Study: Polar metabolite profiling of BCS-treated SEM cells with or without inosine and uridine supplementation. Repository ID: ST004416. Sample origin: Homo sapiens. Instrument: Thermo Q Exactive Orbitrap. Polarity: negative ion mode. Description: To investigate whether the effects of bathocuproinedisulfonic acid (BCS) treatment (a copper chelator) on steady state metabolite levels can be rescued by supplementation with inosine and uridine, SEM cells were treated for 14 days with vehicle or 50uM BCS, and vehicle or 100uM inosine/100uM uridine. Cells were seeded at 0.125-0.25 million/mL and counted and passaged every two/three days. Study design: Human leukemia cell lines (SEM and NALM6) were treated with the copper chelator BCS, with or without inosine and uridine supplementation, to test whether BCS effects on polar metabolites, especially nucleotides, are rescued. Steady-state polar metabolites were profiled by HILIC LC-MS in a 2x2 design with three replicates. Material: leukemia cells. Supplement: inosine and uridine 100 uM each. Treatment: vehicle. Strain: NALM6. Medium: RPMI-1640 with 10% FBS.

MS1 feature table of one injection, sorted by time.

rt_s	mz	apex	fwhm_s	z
386	201.041	1.4e6	39	-
386	515.088	4.1e5	16	-
386	469.084	3.6e5	21	-
386	374.077	3.0e5	17	-
386	257.967	2.2e5	18	-
386	183.988	1.7e5	27	-
386	86.033	1.6e5	10	-
386	107.992	1.4e5	8	-
387	72.993	2.4e5	24	-
387	214.986	2.2e5	38	-
387	312.172	2.2e5	42	-
387	475.071	1.5e5	14	-
387	394.907	1.4e5	8	-
389	405.047	1.5e6	23	-
389	320.043	1.3e6	14	-
389	476.085	1.1e6	18	-
389	523.074	1.1e6	32	1
389	380.986	7.3e5	43	1
389	504.066	4.2e5	15	-
389	421.054	3.7e5	15	-
389	157.125	3.6e5	49	-
389	398.058	3.3e5	21	-
389	437.074	2.8e5	34	-
389	98.025	2.7e5	44	-
389	322.047	2.5e5	20	-
389	214.036	2.3e5	22	-
389	87.885	1.7e5	9	-
389	223.025	1.6e5	20	-
389	417.048	1.6e5	12	-
389	151.995	1.3e5	10	-
389	372.972	1.3e5	9	-
389	191.090	1.2e5	13	-
389	115.041	1.1e5	8	-
389	129.058	1.1e5	15	-
390	215.020	1.7e6	16	1
390	323.043	5.5e5	23	-
390	155.002	5.4e5	19	-
390	475.089	3.9e5	21	-
390	166.016	3.0e5	38	-
390	719.037	2.3e5	22	-
390	431.063	1.4e5	19	-
390	441.052	1.3e5	20	-
390	95.014	9.4e4	13	-
391	87.009	1.6e6	5	-
391	141.021	1.1e6	37	-
391	522.078	3.2e5	32	-
391	435.078	3.0e5	18	-
391	381.032	2.5e5	37	-
391	440.085	1.7e5	25	-
391	492.080	1.4e5	14	-
391	411.047	1.4e5	20	-
391	459.059	1.4e5	18	-
391	420.058	1.3e5	10	-
391	251.077	1.1e5	15	-
391	409.025	1.1e5	17	-
391	432.082	1.1e5	9	-
392	243.051	1.2e6	32	-
392	255.233	1.1e6	107	-
392	575.107	9.2e5	14	1
392	217.036	5.2e5	35	-
392	419.065	4.3e5	21	-
392	294.993	4.0e5	28	-
392	191.057	2.8e5	20	-
392	571.075	2.1e5	13	-
392	418.068	1.5e5	10	-
392	227.202	1.4e5	24	-
392	497.078	1.4e5	15	-
392	537.090	1.3e5	10	-
392	171.140	1.0e5	14	-
392	321.027	9.1e4	9	-
393	424.053	5.2e5	19	-
393	295.885	2.9e5	42	-
393	121.031	2.8e5	51	-
393	173.046	1.7e5	35	-
393	538.085	1.4e5	15	-
394	505.064	1.7e6	19	1
394	131.036	1.4e6	12	-
394	401.057	1.0e6	34	1
394	410.046	4.8e5	30	-
394	520.075	2.9e5	14	-
394	478.088	2.6e5	22	-
394	391.068	2.3e5	15	-
394	144.031	2.2e5	39	-
394	221.031	2.1e5	19	-
394	155.036	1.5e5	33	-
394	451.090	1.5e5	22	-
394	237.062	1.1e5	6	-
394	478.073	9.2e4	7	-
395	257.031	5.7e5	15	-
395	183.031	3.7e5	34	-
395	820.574	3.0e5	36	1
395	297.883	2.6e5	43	-
395	808.122	2.5e5	16	-
395	151.998	2.1e5	10	-
395	574.110	1.8e5	13	-
395	140.037	1.7e5	43	-
395	474.086	1.4e5	9	-
395	330.052	1.2e5	7	-
397	223.047	2.6e5	28	-
397	584.977	2.4e5	22	-
397	503.084	2.0e5	12	-
397	549.986	1.9e5	19	-
397	145.052	1.9e5	20	-
397	262.057	1.8e5	22	-
397	487.054	1.8e5	16	-
397	846.592	1.7e5	27	-
397	234.062	1.7e5	30	-
397	212.974	1.4e5	16	-
397	251.041	1.1e5	8	-
398	479.085	6.8e5	29	1
398	248.046	2.8e5	34	-
398	229.036	2.2e5	21	-
398	230.067	2.1e5	24	-
398	178.993	2.0e5	52	-
398	215.978	2.0e5	13	-
398	199.992	1.4e5	30	-
398	519.079	1.4e5	15	-
398	249.025	1.4e5	17	-
399	425.057	7.5e5	15	-
399	394.756	2.6e5	7	-
399	277.943	2.3e5	23	-
399	626.953	2.2e5	17	-
399	153.994	2.1e5	20	-
399	605.003	1.6e5	19	-
399	232.047	1.2e5	16	-
400	325.184	1.1e6	87	-
400	350.054	7.2e5	19	-
400	331.048	5.4e5	23	-
400	433.043	5.3e5	12	-
400	377.053	5.3e5	24	-
400	349.058	4.7e5	25	-
400	403.555	4.2e5	22	-
400	422.003	4.1e5	22	-
400	291.008	4.0e5	15	-
400	322.980	2.7e5	16	-
400	427.940	2.0e5	21	-
400	432.047	1.6e5	10	-
400	210.034	1.3e5	17	-
400	335.063	1.3e5	8	-
400	541.085	1.1e5	13	-
400	383.968	9.8e4	16	-
401	173.083	6.5e5	9	-
401	408.059	6.3e5	19	-
401	427.053	4.8e5	10	-
401	242.177	3.6e5	67	-
401	364.053	3.6e5	19	-
401	403.060	2.7e5	14	-
401	375.038	2.4e5	17	-
401	274.057	2.4e5	12	-
401	127.041	2.1e5	16	-
401	404.086	2.0e5	19	-
401	345.028	1.5e5	19	-
401	334.998	1.5e5	13	-
401	131.000	1.4e5	42	-
401	189.053	1.4e5	30	-
401	517.211	1.1e5	10	-
401	493.100	1.1e5	9	-
402	390.049	7.0e5	22	-
402	382.063	6.2e5	25	-
402	170.995	5.1e5	9	-
402	325.998	3.7e5	15	-
402	331.067	3.3e5	20	-
402	377.072	2.4e5	15	-
402	361.077	1.9e5	39	-
402	426.059	1.8e5	13	-
402	251.997	1.7e5	16	-
402	410.075	1.7e5	8	-
402	292.067	1.6e5	23	-
402	122.977	1.5e5	22	-
402	378.074	1.3e5	6	-
402	96.009	1.3e5	15	-
404	226.997	1.6e6	17	1
404	449.074	6.4e5	27	-
404	212.076	3.8e5	70	-
404	122.026	3.6e5	91	-
404	379.069	3.0e5	19	-
404	394.080	2.0e5	13	-
404	207.030	1.9e5	17	-
404	389.073	1.8e5	14	-
404	443.068	1.7e5	9	-
404	406.088	1.5e5	12	-
404	152.982	1.4e5	16	-
404	144.008	1.1e5	10	-
405	394.068	4.9e5	9	-
405	465.105	3.0e5	13	-
405	334.058	2.8e5	14	-
405	509.095	1.9e5	9	-
405	412.078	1.7e5	6	-
405	210.983	1.1e5	12	-
406	467.085	3.3e5	23	-
406	244.008	1.9e5	13	-
406	397.080	1.5e5	10	-
406	212.998	1.3e5	6	-
406	284.268	1.2e5	17	-
406	171.104	1.2e5	7	-
406	419.083	1.1e5	8	-
406	84.009	9.1e4	10	-
407	88.004	1.7e6	20	-
407	167.022	1.0e6	12	-
407	413.074	7.6e5	8	-
407	405.084	6.4e5	19	-
407	352.057	5.3e5	25	-
407	378.048	5.0e5	22	-
407	399.095	4.2e5	7	-
407	263.041	3.4e5	25	-
407	641.017	2.8e5	10	-
407	391.088	2.7e5	21	-
407	393.049	2.3e5	13	-
407	448.077	2.2e5	17	-
407	165.021	1.5e5	24	-
407	383.100	1.4e5	5	-
407	202.045	1.3e5	30	-
408	75.009	1.2e6	5	-
408	277.037	8.8e5	10	-
408	369.085	8.2e5	9	-
408	477.069	6.4e5	37	-
408	433.079	5.7e5	22	-
408	383.064	4.1e5	9	-
408	351.074	3.7e5	10	-
408	323.079	3.7e5	12	-
408	664.119	3.0e5	13	-
408	267.072	2.6e5	10	-
408	293.069	2.3e5	31	-
408	276.041	1.9e5	9	-
408	432.083	1.8e5	8	-
408	109.042	1.6e5	42	-
408	387.078	1.6e5	8	-
408	82.030	1.6e5	17	-
409	338.078	1.3e6	12	-
409	249.043	1.1e6	20	-
409	366.073	1.1e6	12	-
409	201.052	8.4e5	14	-
409	364.057	3.9e5	6	-
409	368.088	2.2e5	8	-
409	379.032	2.2e5	17	-
409	421.079	1.6e5	16	-
409	214.986	1.6e5	6	-
409	148.995	1.2e5	32	-
411	71.014	8.5e5	9	-
411	101.004	3.0e5	12	-
411	357.068	1.9e5	6	-
411	129.032	1.8e5	61	-
411	248.973	1.6e5	10	-
411	476.072	1.5e5	8	-
412	229.959	2.0e5	24	-
412	239.004	1.9e5	7	-
412	81.046	1.9e5	21	-
412	161.027	1.5e5	6	-
413	166.045	1.6e6	18	-
413	357.057	1.6e5	9	-
413	202.037	1.4e5	20	-
413	439.090	1.0e5	9	-
414	163.018	1.2e6	12	-
414	316.991	1.1e6	15	-
414	329.073	4.9e5	13	-
414	157.013	4.8e5	20	-
414	86.025	3.7e5	53	-
414	297.153	3.4e5	67	-
414	371.029	1.9e5	8	-
415	135.037	1.6e6	17	-
415	135.072	4.9e5	17	-
415	135.040	4.6e5	17	-
415	153.032	3.4e5	35	-
415	135.020	3.3e5	15	-
415	330.047	3.2e5	30	-
415	353.008	3.0e5	21	-
415	247.027	2.6e5	13	-
415	211.002	2.4e5	12	-
415	295.012	1.5e5	9	-
416	117.021	1.6e6	21	-
416	313.023	8.9e5	14	-
416	162.969	7.0e5	16	-
416	418.995	6.2e5	16	-
416	373.062	5.1e5	18	-
416	322.994	4.7e5	13	-
416	167.046	4.6e5	13	-
416	271.067	3.4e5	9	-
416	291.083	3.1e5	29	-
416	558.998	2.9e5	17	-
416	185.970	2.5e5	17	-
416	379.088	2.3e5	58	-
416	166.033	1.9e5	20	-
416	149.047	1.8e5	9	-
416	184.962	1.7e5	9	-
416	112.005	1.7e5	34	-
417	85.010	3.9e5	16	-
417	106.997	3.7e5	15	-
417	256.237	2.9e5	49	-
417	185.008	2.6e5	13	-
417	85.008	2.4e5	17	-
417	397.008	2.3e5	31	-
417	199.171	1.6e5	29	-
417	100.986	1.4e5	58	-
419	71.014	1.4e6	8	-
419	262.061	5.5e5	6	-
419	459.044	4.0e5	10	-
419	394.008	3.8e5	20	-
419	200.998	3.3e5	82	-
419	273.073	2.7e5	18	-
419	184.980	2.2e5	13	-
419	76.764	2.2e5	20	-
419	351.002	2.2e5	27	-
419	72.993	2.1e5	33	-
420	135.035	1.7e6	15	-
420	487.039	1.1e6	9	1
420	299.062	1.0e6	15	-
420	135.038	7.7e5	16	-
420	515.034	7.5e5	10	-
420	446.990	6.2e5	10	-
420	283.264	5.6e5	95	-
420	356.055	5.4e5	22	-
420	101.005	5.3e5	12	-
420	323.008	5.1e5	13	-
420	73.029	3.3e5	14	-
420	377.034	2.5e5	17	-
420	229.036	1.9e5	9	-
421	349.039	1.8e6	16	-
421	163.032	1.5e6	16	-
421	291.053	9.9e5	27	-
421	163.040	5.4e5	10	-
421	135.042	4.8e5	13	-
421	163.079	4.7e5	12	-
421	354.068	4.2e5	13	-
421	103.008	3.8e5	14	-
421	290.057	3.4e5	16	-
421	325.058	3.2e5	20	-
421	135.044	2.4e5	7	-
421	365.012	2.3e5	12	-
421	275.021	1.8e5	12	-
421	112.014	1.6e5	20	-
421	96.977	1.5e5	28	-
422	315.033	2.6e5	25	-
422	144.032	1.6e5	22	-
423	100.040	6.2e5	39	-
423	179.057	2.9e5	41	-
423	326.188	2.4e5	61	-
423	329.062	2.2e5	17	-
423	348.056	2.0e5	32	-
423	180.068	2.0e5	13	-
423	338.072	1.8e5	10	-
423	198.987	1.4e5	25	-
424	163.082	8.0e5	16	-
424	396.970	5.1e5	41	-
424	353.036	2.7e5	15	-
424	103.032	2.6e5	16	-
424	163.042	2.5e5	15	-
424	357.056	2.1e5	10	-
424	307.191	2.0e5	8	-
424	335.207	1.9e5	14	-
424	247.063	1.7e5	15	-
424	127.022	1.6e5	23	-
424	212.998	1.6e5	8	-
424	83.762	1.6e5	23	-
424	118.016	1.4e5	10	-
424	90.028	1.4e5	9	-
424	134.049	1.3e5	8	-
426	257.988	1.8e5	20	-
426	306.901	1.7e5	5	-
426	302.052	1.6e5	20	-
426	287.040	1.5e5	25	-
426	245.971	1.4e5	10	-
427	189.041	1.1e6	28	-
427	376.050	4.3e5	25	-
427	128.984	2.7e5	31	-
427	203.038	2.5e5	27	-
427	277.943	1.8e5	23	-
427	292.067	1.7e5	12	-
428	181.073	1.3e6	17	-
428	353.090	2.9e5	16	-
428	395.044	2.0e5	15	-
428	143.109	1.7e5	12	-
428	247.027	1.6e5	10	-
429	341.975	3.0e5	22	-
429	266.998	2.3e5	23	-
429	373.078	2.2e5	33	-
429	216.052	1.9e5	14	-
429	148.995	1.7e5	12	-
429	231.032	1.5e5	10	-
429	84.009	1.4e5	10	-
429	193.036	1.0e5	10	-
430	437.074	1.9e5	27	-
430	170.995	1.6e5	17	-
430	156.003	1.3e5	18	-
431	160.026	7.4e5	18	-
431	820.574	2.4e5	25	-
431	102.028	9.2e4	9	-
432	114.021	3.2e5	39	-
432	318.064	2.8e5	30	-
432	165.021	1.9e5	29	-
432	82.030	1.7e5	18	-
432	167.990	1.7e5	21	-
432	475.053	1.5e5	10	-
432	303.974	9.7e4	9	-
434	343.052	7.7e5	14	-
434	185.010	3.5e5	20	-
434	202.037	1.6e5	24	-
434	323.026	1.6e5	16	-
435	538.009	2.6e5	5	-
435	346.059	2.3e5	24	-
435	295.885	2.3e5	14	-
